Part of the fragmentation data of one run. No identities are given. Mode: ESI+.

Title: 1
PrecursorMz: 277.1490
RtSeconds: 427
moz: [81.0722,87.0133,105.0693,109.0658,119.0828,121.0699,123.0839,137.0625,149.0274,150.0981,157.1031,173.0546,201.0487,231.1157]
I: [0.26,0.54,0.26,0.28,0.19,0.28,0.20,0.41,0.19,0.27,0.44,0.20,1.00,0.21]

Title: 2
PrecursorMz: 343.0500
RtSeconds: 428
moz: [121.0512,121.9996,149.0212,149.0310,176.9665,185.1018,237.7506,240.2305,241.2330,241.2432,246.1242,247.0630,261.1381,261.1471]
I: [0.10,0.06,0.06,0.08,0.09,0.06,0.06,1.00,0.13,0.07,0.07,0.07,0.09,0.09]

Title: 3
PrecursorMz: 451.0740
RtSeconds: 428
moz: [96.0460,149.0173,149.0271,171.0043,197.0504,205.0520,207.0674,229.0488,245.0386,263.0942,342.1624,366.1177]
I: [0.04,0.16,0.32,0.19,0.06,0.13,0.94,1.00,0.04,0.17,0.05,0.04]

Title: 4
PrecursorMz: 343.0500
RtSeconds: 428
moz: [91.0583,133.1002,139.0765,149.0216,149.0592,159.0176,161.0629,173.0620,220.9528,240.2303,241.2373,250.1203,262.0089,303.2079]
I: [0.10,0.13,0.08,0.14,0.09,0.15,0.13,0.26,0.11,1.00,0.11,0.14,0.08,0.12]

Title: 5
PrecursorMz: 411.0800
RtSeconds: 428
moz: [123.0369,140.0765,149.0245,149.0336,149.0675,166.0911,189.0513,189.0624,197.1372,217.1998,311.0492,339.0901,353.0622,371.2269]
I: [0.08,0.11,1.00,0.21,0.08,0.17,0.11,0.10,0.09,0.10,0.10,0.11,0.41,0.13]

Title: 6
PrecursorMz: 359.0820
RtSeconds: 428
moz: [105.0319,105.0406,149.0268,163.0738,163.0830,164.0781,185.1394,187.0410,225.1040,233.0734,241.1451,255.1234,273.0439,278.0708]
I: [0.55,0.14,0.08,1.00,0.34,0.08,0.05,0.06,0.05,0.05,0.06,0.08,0.05,0.06]

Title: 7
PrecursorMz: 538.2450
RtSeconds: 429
moz: [121.0640,149.0226,189.0481,207.0641,238.1352,238.1473,256.1526,265.0994,265.1097,266.1061,266.1171,373.2148,391.1679,509.7623]
I: [0.08,0.36,0.06,0.33,0.11,0.35,0.14,0.33,1.00,0.08,0.14,0.06,0.06,0.06]

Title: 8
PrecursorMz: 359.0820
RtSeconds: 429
moz: [105.0338,106.0422,121.1053,162.0299,163.0380,163.0753,218.1016,239.0712,243.1068,278.1007,299.1465,315.2295,319.1925]
I: [0.59,0.11,0.05,0.08,0.07,1.00,0.05,0.04,0.05,0.04,0.06,0.04,0.05]

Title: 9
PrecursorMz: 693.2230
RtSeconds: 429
moz: [97.0313,149.0167,149.0370,207.0654,207.0807,265.1099,413.2161,479.1507,479.1691,480.1601,492.2236,557.7578,573.8163,636.2068]
I: [0.41,0.30,0.29,0.73,0.39,0.65,0.34,1.00,0.75,0.29,0.29,0.30,0.49,0.63]

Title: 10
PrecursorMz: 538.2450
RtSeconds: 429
moz: [135.0944,149.0263,180.1046,207.0654,238.1439,238.1576,239.1492,247.0546,256.1559,265.1072,266.1093,314.2047,391.1476,452.0735]
I: [0.11,0.12,0.10,0.48,0.34,0.08,0.11,0.06,0.21,1.00,0.17,0.09,0.06,0.06]

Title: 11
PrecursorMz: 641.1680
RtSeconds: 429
moz: [103.0409,207.0611,229.0647,229.0746,269.1014,287.1083,395.0707,435.0993,435.1253,436.1129,436.1367,493.1688,494.1732,636.6646]
I: [0.10,0.11,0.11,0.15,0.25,0.25,0.09,0.34,1.00,0.14,0.11,0.40,0.08,0.08]

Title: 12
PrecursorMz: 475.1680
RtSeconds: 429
moz: [229.1424,247.0575,248.0623,265.1049]
I: [0.16,1.00,0.06,0.05]

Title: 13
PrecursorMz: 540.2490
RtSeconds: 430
moz: [124.0857,170.1556,249.0845,263.1592,265.1053,276.1367,305.0961,322.0787,326.1188,355.0909,373.2056,438.3126,483.1498,540.2465]
I: [0.50,0.35,0.49,0.34,0.46,0.41,0.66,0.34,0.64,0.35,0.57,0.54,0.35,1.00]

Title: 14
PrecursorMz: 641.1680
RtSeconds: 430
moz: [149.0235,171.0719,207.0641,207.0727,229.0706,247.1098,269.0982,287.1114,395.0675,435.0882,435.1196,436.1111,436.1302,493.1675]
I: [0.05,0.06,0.14,0.06,0.21,0.05,0.12,0.20,0.07,0.09,1.00,0.10,0.14,0.43]

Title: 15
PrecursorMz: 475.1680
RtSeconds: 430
moz: [229.1451,230.1488,247.0583,248.0605]
I: [0.15,0.05,1.00,0.10]

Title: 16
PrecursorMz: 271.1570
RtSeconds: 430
moz: [100.0761,142.0887,157.1082,173.0644,187.1309,200.1516,201.1555,212.1440,215.1775,230.1440,230.1549,230.1641,253.1817,254.2483]
I: [1.00,0.06,0.06,0.06,0.07,0.09,0.19,0.06,0.23,0.07,0.08,0.06,0.09,0.30]

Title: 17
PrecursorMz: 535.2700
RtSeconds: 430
moz: [159.1194,201.0899,207.0632,207.0745,217.1239,229.0459,265.1073,303.1367,309.1891,396.0735,427.1743,435.1205,495.1034,517.2629]
I: [0.42,0.49,0.89,0.47,0.56,0.46,1.00,0.52,0.64,0.52,0.67,0.44,0.51,0.44]

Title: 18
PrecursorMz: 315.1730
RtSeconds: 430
moz: [117.0663,117.0757,124.0409,145.0626,146.0642,151.0497,151.0623,162.0259,188.0677,216.0683,216.0777,233.1213,233.1312,233.1401]
I: [0.27,0.19,0.15,0.39,0.32,1.00,0.17,0.12,0.15,0.19,0.11,0.38,0.31,0.13]

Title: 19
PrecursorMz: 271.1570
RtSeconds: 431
moz: [100.0773,254.2405]
I: [1.00,0.05]

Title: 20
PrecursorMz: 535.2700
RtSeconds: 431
moz: [60.0851,207.0739,208.0774,217.1329,229.0437,265.1083,307.0480,377.1369,396.0953,407.1679,444.9140,477.1227,492.3372,506.7606]
I: [0.42,0.31,0.38,0.32,0.39,1.00,0.36,0.32,0.32,0.38,0.35,0.37,0.45,0.48]

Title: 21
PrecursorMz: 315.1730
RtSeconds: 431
moz: [131.0470,131.0572,143.0533,145.0663,146.0590,151.0505,157.1007,173.0615,188.0721,216.0657,216.0738,233.1280,233.1374,298.2330]
I: [0.07,0.11,0.08,0.39,0.09,1.00,0.07,0.12,0.22,0.11,0.19,0.26,0.14,0.09]

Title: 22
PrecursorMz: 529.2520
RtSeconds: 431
moz: [149.0240,149.0330,157.0505,189.0529,207.0653,208.0757,232.1401,305.0772,305.1040,306.0687,363.1112,439.2672,500.2704,524.2859]
I: [0.64,0.34,0.34,0.29,1.00,0.23,0.50,0.53,0.25,0.37,0.23,0.28,0.28,0.26]

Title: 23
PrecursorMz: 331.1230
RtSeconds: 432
moz: [113.0614,147.0631,177.1038,181.0694,189.0659,195.0603,203.0094,205.1405,222.0814,260.2251,273.0909,276.1704,278.1182,313.1025]
I: [0.56,0.91,0.60,0.55,0.69,0.75,0.75,0.64,0.71,0.87,1.00,0.69,0.60,0.93]

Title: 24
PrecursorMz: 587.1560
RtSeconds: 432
moz: [149.0229,157.0538,189.0514,207.0641,215.0942,247.0917,277.0675,339.0867,355.0745,355.0909,413.1230,414.1237,454.7552,587.1575]
I: [0.34,0.20,0.12,1.00,0.18,0.20,0.14,0.11,0.15,0.21,0.54,0.15,0.09,0.13]

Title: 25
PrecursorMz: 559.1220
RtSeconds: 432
moz: [149.0222,151.0686,179.0326,229.0480,256.1184,265.1066,305.0650,336.1724,363.1152,385.0846,385.0948,461.1403,502.2026,552.3196]
I: [0.19,0.19,1.00,0.17,0.15,0.43,0.18,0.17,0.30,0.38,0.15,0.32,0.20,0.15]

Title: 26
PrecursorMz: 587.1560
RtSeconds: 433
moz: [149.0260,157.0500,157.0634,189.0611,207.0642,247.0997,297.0329,297.0466,355.0827,408.1433,413.1237,414.1324,551.2335,565.2865]
I: [0.51,0.13,0.11,0.10,1.00,0.15,0.10,0.11,0.42,0.09,0.48,0.19,0.11,0.08]

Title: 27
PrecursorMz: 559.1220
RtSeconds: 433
moz: [135.1207,173.0769,179.0312,195.1285,207.0644,295.0266,349.1205,354.1884,363.1125,385.0888,421.1447,461.1424,502.2005,541.7825]
I: [0.21,0.18,1.00,0.19,0.49,0.22,0.19,0.21,0.38,0.21,0.22,0.19,0.26,0.22]

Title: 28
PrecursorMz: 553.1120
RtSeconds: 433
moz: [149.0250,207.0616,207.0723,229.0475,271.2191,282.9692,363.0934,363.1130,395.0743,413.1089,413.1264,413.1392,435.1033,512.1597]
I: [0.21,0.32,0.21,1.00,0.07,0.07,0.07,0.12,0.14,0.07,0.28,0.07,0.24,0.19]

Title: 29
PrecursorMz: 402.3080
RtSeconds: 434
moz: [87.0461,147.1168,179.1338,233.1016,243.2062,243.2158,255.2115,302.2389,320.2677,321.2666,330.2027,361.2040,367.2642,402.3051]
I: [0.49,0.50,0.47,0.48,0.85,0.53,0.52,0.69,0.50,0.48,0.59,0.47,0.49,1.00]

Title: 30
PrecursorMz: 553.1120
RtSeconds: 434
moz: [149.0226,149.0308,157.0550,207.0646,207.0781,229.0509,230.0465,265.1076,347.1135,387.1075,395.0764,413.1299,453.1152,531.3021]
I: [0.13,0.13,0.13,0.59,0.21,1.00,0.17,0.15,0.11,0.12,0.34,0.17,0.21,0.13]

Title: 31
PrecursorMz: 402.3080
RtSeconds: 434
moz: [111.0430,112.1108,136.0300,152.0463,165.1005,189.0651,229.0467,237.1216,261.0398,268.1537,279.1234,303.2152,321.2265,385.3138]
I: [0.72,0.37,0.38,0.45,0.39,0.40,0.43,0.59,0.39,1.00,0.47,0.58,0.38,0.43]

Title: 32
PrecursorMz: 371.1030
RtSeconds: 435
moz: [81.0664,141.0876,141.0981,149.0211,160.9908,169.0923,183.0959,215.0006,218.0397,251.0896,252.0923,290.2606,331.1703,338.1298]
I: [0.05,0.18,0.24,0.09,0.06,0.09,0.08,0.05,0.08,1.00,0.20,0.05,0.07,0.08]

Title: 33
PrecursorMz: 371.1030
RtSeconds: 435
moz: [123.0536,141.0886,141.0967,149.0269,178.0029,198.1386,210.1512,251.0905,252.0933,290.2210,309.1895,312.2627,314.1806,325.1831]
I: [0.08,0.19,0.15,0.06,0.09,0.06,0.06,1.00,0.07,0.06,0.07,0.20,0.09,0.06]

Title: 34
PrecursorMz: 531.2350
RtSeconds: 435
moz: [104.1063,132.1083,149.0247,189.0539,207.0701,250.1512,263.1459,340.6567,383.1925,486.2226,501.2701,513.2802,514.2488,531.2339]
I: [0.43,0.28,0.56,0.28,0.60,0.58,0.33,0.37,0.33,0.83,0.31,0.35,0.34,1.00]

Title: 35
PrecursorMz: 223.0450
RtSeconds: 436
moz: [77.0384,97.9693,97.9767,103.0543,121.0293,122.0362,129.0331,165.0770,167.0833,167.0915,178.0747,178.0831,179.0846,209.1220]
I: [0.09,0.15,0.11,0.17,1.00,0.14,0.24,0.15,0.21,0.19,0.29,0.27,0.17,0.12]

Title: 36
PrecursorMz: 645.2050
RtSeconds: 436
moz: [149.0336,157.0498,189.0602,207.0679,215.0930,216.0990,247.0961,247.1055,265.1076,277.0659,277.0794,355.0813,363.1035,413.1260]
I: [0.20,0.49,0.19,1.00,0.11,0.11,0.45,0.12,0.31,0.15,0.25,0.12,0.13,0.51]

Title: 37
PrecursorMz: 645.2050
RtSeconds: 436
moz: [149.0226,157.0454,157.0513,157.0587,207.0611,207.0706,247.0966,265.1093,297.0483,355.0925,413.1210,414.1290,471.1623,611.8628]
I: [0.27,0.29,0.25,0.39,0.67,1.00,0.56,0.89,0.21,0.34,0.98,0.21,0.21,0.21]

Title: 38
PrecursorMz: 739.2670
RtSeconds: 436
moz: [159.1028,207.0691,265.1097,265.1184,267.1244,310.2514,334.1848,360.1723,381.1282,381.1401,382.1395,530.7772,643.2326,739.2698]
I: [0.06,0.15,0.06,0.06,0.07,0.10,0.08,0.11,1.00,0.38,0.41,0.05,0.05,0.11]

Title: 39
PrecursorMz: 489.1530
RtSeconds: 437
moz: [149.0240,189.0480,189.0573,207.0668,208.0680,265.1093,297.0383,297.0516,355.0841,413.1272]
I: [0.63,0.05,0.13,1.00,0.06,0.45,0.10,0.06,0.20,0.04]

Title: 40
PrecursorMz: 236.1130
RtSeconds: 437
moz: [77.0483,191.0792,207.1087,208.1199,221.1204]
I: [0.04,0.10,0.05,0.04,1.00]

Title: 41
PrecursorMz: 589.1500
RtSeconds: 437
moz: [100.1156,133.0932,149.0226,207.0699,237.0762,237.0892,247.1144,321.1021,322.2147,325.1237,351.1864,366.3106,451.1835,546.3062]
I: [0.11,0.16,0.22,0.16,1.00,0.25,0.26,0.12,0.12,0.23,0.11,0.12,0.12,0.11]

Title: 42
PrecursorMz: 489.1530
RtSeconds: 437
moz: [149.0244,189.0543,207.0665,208.0724,265.1100,266.1115,297.0445,355.0824,355.0959,413.1229,414.1246]
I: [0.57,0.09,1.00,0.08,0.47,0.05,0.16,0.21,0.06,0.12,0.04]

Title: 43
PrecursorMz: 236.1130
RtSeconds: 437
moz: [77.0403,105.0764,107.0899,121.1016,130.0793,166.0786,179.0857,207.1093,208.1127,220.1105,220.1202,221.1225,221.1361,222.1216]
I: [0.06,0.10,0.05,0.06,0.08,0.05,0.05,0.05,0.10,0.11,0.10,1.00,0.15,0.11]

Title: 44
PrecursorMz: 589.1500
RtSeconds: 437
moz: [182.1211,193.0505,229.0452,237.0756,237.0889,321.2310,323.2030,358.2192,411.2098,446.2469,465.1962,529.3188,572.3337,579.8480]
I: [0.18,0.32,0.15,1.00,0.16,0.19,0.20,0.15,0.16,0.23,0.23,0.19,0.15,0.19]

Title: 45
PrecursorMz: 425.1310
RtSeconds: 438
moz: [80.9456,93.0697,101.0601,101.0675,158.0700,189.0497,207.0771,232.1372,259.1667,278.1339,315.1468,327.1283,343.2531,385.1464]
I: [0.16,0.20,1.00,0.21,0.22,0.23,0.24,0.17,0.17,0.66,0.17,0.20,0.16,0.58]

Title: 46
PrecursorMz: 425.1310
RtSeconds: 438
moz: [98.1057,101.0596,128.1130,149.0254,172.1027,237.1202,247.0988,278.1382,280.9904,341.1939,365.2687,384.1967,385.1487,407.1922]
I: [0.18,0.38,0.30,0.20,0.15,0.22,0.17,1.00,0.19,0.38,0.24,0.35,0.69,0.17]

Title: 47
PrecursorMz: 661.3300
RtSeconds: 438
moz: [155.0861,190.1316,230.0447,363.1140,365.2806,369.2266,413.1205,535.9025,538.1378,578.1360,581.0929,626.3957,644.2912,653.1663]
I: [0.48,0.61,0.49,0.51,0.53,0.64,0.74,0.56,0.89,0.58,0.55,0.96,1.00,0.51]

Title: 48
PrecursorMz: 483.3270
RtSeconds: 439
moz: [59.0525,117.0909,171.0454,177.1403,194.0900,206.1086,265.1036,275.1151,280.1723,322.2689,402.1750,425.1590,438.1825,448.2313]
I: [0.96,0.51,0.35,0.59,0.43,0.62,0.39,0.65,0.49,0.45,0.60,0.62,1.00,0.43]

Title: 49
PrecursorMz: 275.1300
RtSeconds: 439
moz: [105.0328,105.0427,105.0781,146.0177,147.1201,150.0807,175.0781,179.1163,203.0860,230.0968,230.1100,247.2151,259.0398,260.1011]
I: [0.07,0.07,0.07,0.05,0.17,0.06,0.05,0.06,0.31,1.00,0.17,0.04,0.04,0.06]

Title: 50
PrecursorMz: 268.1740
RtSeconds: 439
moz: [93.0754,107.0940,121.0321,149.0258,154.0688,176.0676,184.1114,205.0669,211.1339,224.1478,224.1546,225.1504,238.1609,254.1803]
I: [0.16,0.08,0.23,1.00,0.07,0.09,0.07,0.08,0.09,0.08,0.13,0.14,0.10,0.07]

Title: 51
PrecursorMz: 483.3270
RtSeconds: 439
moz: [59.0463,59.0502,59.0547,117.0930,147.0474,175.1463,208.0730,243.0000,265.1118,337.1855,351.1916,370.1736,425.1610,465.3306]
I: [0.26,0.23,0.22,1.00,0.29,0.23,0.20,0.24,0.28,0.30,0.19,0.22,0.28,0.22]

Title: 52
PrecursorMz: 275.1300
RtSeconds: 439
moz: [91.0537,119.0514,131.0839,143.0824,155.0921,156.0954,166.1610,193.1770,203.0858,203.0971,230.0966,248.1744,258.1329,261.1503]
I: [0.10,0.10,0.07,0.08,0.09,0.19,0.11,0.08,0.13,0.08,1.00,0.08,0.10,0.08]

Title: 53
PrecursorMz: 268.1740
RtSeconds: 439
moz: [81.0757,93.0320,93.0722,103.0546,121.0284,121.0380,125.1006,132.9984,149.0244,195.0806,238.1608,240.1019,252.1805,253.1853]
I: [0.25,0.15,0.17,0.25,0.31,0.40,0.16,0.15,1.00,0.16,0.27,0.20,0.47,0.20]

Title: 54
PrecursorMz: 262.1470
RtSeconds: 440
moz: [91.0550,170.1047,180.0618,192.0943,202.1199,203.1346,206.0829,220.1140,232.1067,246.1142,247.1086,247.1184,247.1337,248.1227]
I: [0.18,0.14,0.12,0.16,0.21,0.27,0.15,0.15,0.14,0.75,0.25,1.00,0.16,0.12]

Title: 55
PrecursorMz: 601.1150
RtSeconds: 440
moz: [149.0238,149.0302,189.0217,207.0655,229.0488,247.0592,265.1090,305.0984,395.0751,396.0854,435.1066,436.1120,453.1180,454.1149]
I: [0.18,0.06,0.09,0.46,0.06,0.45,0.05,0.25,0.94,0.06,1.00,0.18,0.82,0.08]

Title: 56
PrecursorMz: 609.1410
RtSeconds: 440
moz: [179.0352,203.1178,207.0674,265.1063,266.1080,316.1609,385.0948,395.0771,403.1023,435.0994,435.1239,461.1424,527.1252,551.1174]
I: [0.61,0.11,0.56,1.00,0.13,0.11,0.57,0.20,0.43,0.13,0.14,0.57,0.16,0.14]

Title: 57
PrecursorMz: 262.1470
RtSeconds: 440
moz: [129.0695,143.1339,159.0862,191.0855,203.1338,206.0834,217.0961,246.1165,246.1370,247.1100,247.1352,247.1644,248.1234,262.1441]
I: [0.10,0.24,0.10,0.10,0.13,0.14,0.10,0.22,0.11,0.09,0.42,0.14,0.15,1.00]

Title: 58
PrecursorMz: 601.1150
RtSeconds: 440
moz: [149.0247,207.0665,229.0514,247.0575,247.0756,265.1053,305.1023,359.7106,395.0721,396.0732,435.1089,436.1152,453.1177,454.1226]
I: [0.19,0.73,0.07,0.45,0.06,0.09,0.32,0.09,1.00,0.12,0.79,0.10,0.97,0.26]

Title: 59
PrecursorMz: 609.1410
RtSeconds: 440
moz: [157.0513,179.0313,207.0629,207.0739,207.0837,215.0923,229.0481,265.1105,305.1071,395.0738,403.1026,435.1104,461.1442,462.1533]
I: [0.23,0.47,0.32,0.13,0.15,0.13,0.16,1.00,0.14,0.21,0.54,0.17,0.58,0.21]

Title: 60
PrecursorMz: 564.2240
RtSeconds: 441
moz: [117.0919,149.0225,207.0659,208.0701,265.1090,266.1133,323.1523]
I: [0.06,0.36,0.88,0.05,1.00,0.09,0.12]

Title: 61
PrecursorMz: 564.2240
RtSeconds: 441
moz: [117.0907,149.0233,207.0670,208.0684,265.1073,266.1183,323.1467,323.1571]
I: [0.09,0.43,0.75,0.08,1.00,0.09,0.10,0.04]

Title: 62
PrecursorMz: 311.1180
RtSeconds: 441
moz: [81.0753,93.0727,94.0787,107.0851,149.1035,182.1628,184.0440,186.1200,189.0006,207.0666,215.1131,238.1300,294.0955,302.1286]
I: [0.43,0.36,0.44,1.00,0.37,0.35,0.41,0.33,0.43,0.43,0.36,0.36,0.83,0.33]

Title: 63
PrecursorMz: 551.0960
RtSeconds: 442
moz: [149.0247,157.0505,179.0315,207.0647,207.0749,229.0469,230.0497,385.0954,412.0501,435.1067,469.0861,511.1583]
I: [0.09,0.06,0.35,0.39,0.13,1.00,0.08,0.06,0.05,0.09,0.08,0.22]

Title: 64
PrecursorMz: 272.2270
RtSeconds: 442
moz: [104.0725,131.0845,134.1037,155.0838,158.0245,171.9353,174.0207,200.1062,238.1123,242.1919,254.2606,255.1387,256.1042,257.2137]
I: [0.53,0.22,0.13,0.11,0.15,0.15,1.00,0.24,0.10,0.10,0.21,0.12,0.15,0.17]

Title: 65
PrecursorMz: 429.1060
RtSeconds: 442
moz: [161.0521,166.1344,168.1430,182.1916,189.0173,190.0193,207.1059,241.1205,303.0824,309.0772,347.1514,348.1515,353.0798,381.3221]
I: [0.07,0.10,0.07,0.13,0.64,0.06,0.08,0.07,0.08,1.00,0.07,0.09,0.07,0.08]

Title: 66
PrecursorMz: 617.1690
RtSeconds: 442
moz: [189.0473,207.0619,207.0716,207.0788,229.0462,265.1079,355.2354,403.0998,404.0999,404.1180,421.1579,453.1058,453.1210,599.3057]
I: [0.06,0.10,0.07,0.06,0.07,1.00,0.06,0.56,0.09,0.13,0.18,0.06,0.11,0.05]

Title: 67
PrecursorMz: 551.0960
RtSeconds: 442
moz: [135.0527,149.0266,171.0119,179.0322,207.0676,229.0485,230.0588,363.1123,386.1040,413.1202,469.0727,469.0898,511.1425,511.1609]
I: [0.04,0.11,0.14,0.35,0.32,1.00,0.05,0.07,0.05,0.05,0.07,0.11,0.09,0.38]

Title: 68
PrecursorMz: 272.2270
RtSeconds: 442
moz: [91.0598,93.0666,103.0151,104.0704,131.0814,135.1083,146.0983,174.0251,196.1297,198.1312,200.1488,212.1471,214.1653,232.1374]
I: [0.14,0.13,0.23,0.46,0.14,0.26,0.22,1.00,0.11,0.14,0.14,0.14,0.16,0.15]

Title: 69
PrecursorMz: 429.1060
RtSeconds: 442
moz: [95.0532,95.0858,149.0251,177.1427,182.1955,189.0148,207.0598,231.0393,256.1323,309.0762,309.0858,346.1111,388.1701,389.1953]
I: [0.23,0.19,0.14,0.14,0.52,1.00,0.14,0.14,0.15,0.56,0.20,0.14,0.16,0.21]

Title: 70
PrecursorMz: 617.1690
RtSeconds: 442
moz: [116.1110,189.0535,190.1303,207.0645,229.0580,265.1099,266.1159,290.1230,403.1005,403.1141,421.1455,421.1614,453.1142,464.2716]
I: [0.06,0.08,0.06,0.28,0.07,1.00,0.09,0.09,0.76,0.25,0.14,0.13,0.10,0.07]

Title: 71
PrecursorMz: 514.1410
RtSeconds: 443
moz: [149.0218,207.0646,247.0526,247.0628,267.1097,268.1112,268.1242,309.0816,335.2234,367.1146,367.1269,438.0931,497.2518,497.2759]
I: [0.39,0.62,0.29,0.14,0.40,0.17,0.14,0.15,0.16,1.00,0.48,0.27,0.15,0.23]

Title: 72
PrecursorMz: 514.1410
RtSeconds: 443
moz: [149.0246,189.0762,207.0695,247.0675,265.1067,271.1190,301.1091,309.0806,327.1216,332.2238,349.1011,367.1140,387.1858,438.0870]
I: [0.19,0.09,0.52,0.21,0.18,0.10,0.09,0.13,0.13,0.11,0.11,1.00,0.26,0.10]

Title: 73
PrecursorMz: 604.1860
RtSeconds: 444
moz: [145.1040,149.0242,157.0562,207.0666,215.0923,215.1075,216.0947,265.1073,266.1154,369.1959,421.1619,524.2832,540.2806,604.1946]
I: [0.06,0.09,0.05,0.49,1.00,0.15,0.11,0.12,0.06,0.08,0.08,0.06,0.08,0.08]

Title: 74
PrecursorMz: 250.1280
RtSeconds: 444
moz: [97.0730,122.9607,129.0729,142.0753,221.1162,222.1282,222.1454,233.0765,234.1257,234.1456,235.1360,235.1541,236.1377,236.1550]
I: [0.06,0.05,0.07,0.06,0.17,0.28,0.05,0.08,0.06,0.16,1.00,0.15,0.08,0.08]

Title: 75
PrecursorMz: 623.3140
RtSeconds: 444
moz: [136.0970,157.0546,215.1241,265.1095,266.1143,385.3195,393.2071,427.0177,451.0907,465.1540,519.2866,541.1390,605.3375,623.3137]
I: [0.06,0.06,0.06,0.06,0.07,0.07,0.06,0.10,0.06,0.06,0.11,0.08,0.07,1.00]

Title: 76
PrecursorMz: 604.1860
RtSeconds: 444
moz: [95.0905,116.1036,116.1118,149.0181,149.0243,207.0662,208.0698,215.0919,216.0977,229.0446,265.1078,411.3841,413.1361,501.0430]
I: [0.08,0.07,0.07,0.12,0.26,0.73,0.09,1.00,0.09,0.07,0.14,0.07,0.08,0.09]

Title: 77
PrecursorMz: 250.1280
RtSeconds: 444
moz: [105.0729,121.0754,131.0968,149.1367,149.9216,150.0548,157.1029,168.0995,190.1368,220.1096,221.1151,234.1368,235.1356,236.1460]
I: [0.13,0.11,0.09,0.06,0.07,0.06,0.08,0.06,0.13,0.06,0.15,0.11,1.00,0.20]

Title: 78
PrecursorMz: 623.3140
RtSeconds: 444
moz: [149.0229,265.1097,419.0740,451.0914,452.2359,453.1156,537.1472,569.3338,583.0636,588.3708,594.3256,598.3480,600.2866,614.3507]
I: [0.60,1.00,0.69,0.42,0.86,0.45,0.50,0.42,0.67,0.59,0.47,0.71,0.63,0.64]

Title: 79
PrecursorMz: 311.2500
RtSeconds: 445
moz: [70.0655,112.0880,175.9796,175.9913,189.0035,212.0773,238.1650]
I: [1.00,0.48,0.06,0.06,0.17,0.05,0.04]

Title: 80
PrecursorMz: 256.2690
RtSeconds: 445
moz: [93.0590,94.0759,105.0734,129.0772,143.0932,144.1763,144.1871,170.0638,198.1281,199.1470,210.1301,213.1468,214.1637,238.1604]
I: [0.43,0.36,0.78,0.58,0.37,1.00,0.31,0.40,0.53,0.38,0.30,0.35,0.32,0.85]

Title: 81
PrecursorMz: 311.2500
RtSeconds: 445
moz: [70.0651,71.0683,112.0875,189.0043]
I: [1.00,0.07,0.46,0.09]

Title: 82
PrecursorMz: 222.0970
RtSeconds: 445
moz: [121.1057,134.9996,165.0722,166.0777,179.0913,189.0727,191.0775,192.0819,205.0683,206.1000,207.0998,207.1104,208.1111,220.1131]
I: [0.10,0.08,0.17,0.20,0.12,0.09,0.23,0.11,0.10,0.30,0.71,1.00,0.36,0.13]

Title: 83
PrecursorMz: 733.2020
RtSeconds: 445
moz: [117.0970,140.0895,207.0666,209.0788,241.1579,249.0802,265.1059,281.0977,281.1089,509.1520,510.1565,618.6728,665.7507,733.2117]
I: [0.01,0.01,0.02,0.02,0.01,0.01,0.03,0.01,0.01,0.04,0.01,0.01,0.03,1.00]

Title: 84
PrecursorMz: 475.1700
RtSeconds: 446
moz: [149.0246,190.0528,207.0598,207.0684,208.0702,229.0457,229.0615,229.1430,247.0576,251.1222,265.1086,328.1550,347.1139,430.6662]
I: [0.14,0.10,0.24,0.67,0.17,0.35,0.15,0.15,0.14,0.33,1.00,0.10,0.11,0.10]

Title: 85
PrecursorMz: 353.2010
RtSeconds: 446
moz: [105.0735,121.0345,123.0425,126.1030,135.0801,149.0212,203.9724,226.1341,230.0494,234.1588,279.1598,297.0402,313.1358,315.1418]
I: [0.63,0.38,0.41,0.44,1.00,0.95,0.48,0.36,0.55,0.40,0.39,0.93,0.36,0.61]

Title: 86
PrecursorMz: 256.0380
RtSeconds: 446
moz: [98.0229,116.0367,120.0723,131.0467,141.0687,142.0806,159.1145,167.0945,170.1039,174.0511,199.1371,199.1523,213.1527,227.1515]
I: [0.32,0.34,0.26,0.34,0.28,0.24,0.23,0.47,0.23,0.36,1.00,0.29,0.70,0.33]

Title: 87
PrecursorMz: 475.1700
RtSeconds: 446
moz: [149.0253,207.0636,207.0717,229.0520,233.1305,251.1250,251.1343,262.1081,265.1096,266.1059,288.1716,311.2150,328.1482,332.2728]
I: [0.31,0.30,0.15,1.00,0.08,0.09,0.25,0.09,0.82,0.07,0.09,0.09,0.15,0.08]

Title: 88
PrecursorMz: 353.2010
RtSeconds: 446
moz: [97.0665,130.0469,149.0266,151.0773,200.0543,231.1915,237.1436,246.0784,251.1211,296.1555,297.0404,307.1920,308.0760,322.2644]
I: [0.36,0.37,0.63,0.32,0.86,0.32,0.36,0.43,0.32,0.42,1.00,0.41,0.35,0.34]

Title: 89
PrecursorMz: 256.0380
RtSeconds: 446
moz: [71.0864,91.0518,105.0717,128.0746,154.0003,168.0633,168.0854,173.0405,184.1218,185.1183,199.1393,213.1637,228.1996,242.1216]
I: [0.30,0.36,0.61,0.29,0.31,0.30,0.39,0.36,0.71,0.52,1.00,0.97,0.88,0.38]

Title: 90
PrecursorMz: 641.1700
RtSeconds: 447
moz: [149.0265,189.0508,207.0646,229.0498,229.0703,265.0969,269.0992,435.1011,435.1254,436.1098,436.1331,476.1633,493.1687,494.1741]
I: [0.07,0.05,0.27,0.23,0.11,0.06,0.12,0.14,0.44,0.10,0.12,0.05,1.00,0.25]

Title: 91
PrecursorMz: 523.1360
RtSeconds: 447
moz: [149.0231,161.0663,207.0650,215.0893,247.0599,255.0823,255.0943,309.0740,310.0791,327.1283,349.1063,375.1356,376.1487,425.2240]
I: [0.20,0.17,1.00,0.20,0.20,0.30,0.17,0.98,0.25,0.26,0.25,0.26,0.21,0.16]

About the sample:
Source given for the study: cover crops
Preparation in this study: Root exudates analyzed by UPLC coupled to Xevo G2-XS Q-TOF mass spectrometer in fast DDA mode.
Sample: material: root exudate
Project: CoverCrop RootExudates LCMS/MS DDA
